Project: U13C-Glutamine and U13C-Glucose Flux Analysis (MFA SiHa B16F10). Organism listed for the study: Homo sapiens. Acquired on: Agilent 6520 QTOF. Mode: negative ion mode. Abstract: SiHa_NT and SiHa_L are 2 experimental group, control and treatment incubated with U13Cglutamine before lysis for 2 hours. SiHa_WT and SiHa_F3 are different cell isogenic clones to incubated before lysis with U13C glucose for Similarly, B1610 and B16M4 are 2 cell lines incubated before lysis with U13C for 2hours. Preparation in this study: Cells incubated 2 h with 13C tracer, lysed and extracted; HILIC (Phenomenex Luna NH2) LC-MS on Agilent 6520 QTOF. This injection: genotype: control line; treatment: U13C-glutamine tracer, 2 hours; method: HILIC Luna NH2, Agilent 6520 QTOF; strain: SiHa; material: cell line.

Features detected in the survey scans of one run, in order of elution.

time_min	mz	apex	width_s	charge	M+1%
33.83	146.027	1.4e3	18	-	-
33.87	443.134	1.1e3	17	-	-
33.88	318.148	1.0e3	41	-	-
33.90	352.860	1.1e3	6	-	-
33.90	380.903	1.0e3	50	-	-
34.03	249.029	2.2e3	41	-	-
34.08	291.100	1.3e3	10	-	-
34.08	173.076	1.0e3	86	-	-
34.13	233.047	1.7e3	13	-	-
34.15	380.907	1.2e3	24	-	-
34.17	334.143	1.2e3	41	-	-
34.17	261.056	1.0e3	29	-	-
34.22	272.104	1.1e3	27	-	-
34.22	442.134	1.0e3	59	-	-
34.25	171.138	1.1e3	66	-	-
34.28	270.881	1.7e3	49	-	-
34.30	367.243	1.2e3	55	-	-
34.33	465.160	1.4e3	24	1	48
34.38	332.270	1.2e3	42	-	-
34.40	274.881	1.1e3	9	-	-
34.42	266.151	1.0e3	13	-	-
34.48	256.236	1.1e3	28	-	-
34.57	194.936	2.5e3	61	-	-
34.57	257.924	1.1e3	20	-	-
34.57	176.983	1.0e3	13	-	-
34.60	306.077	1.2e3	15	-	-
34.62	249.028	2.1e3	16	-	-
34.65	270.882	1.6e3	21	-	-
34.70	409.241	9.9e2	34	-	-
34.72	261.057	1.1e3	23	-	-
34.80	465.162	1.5e3	8	-	-
34.80	176.982	1.0e3	19	-	-
34.85	249.032	2.1e3	7	-	-
34.85	174.057	1.3e3	10	-	-
34.90	235.181	1.3e3	143	-	-
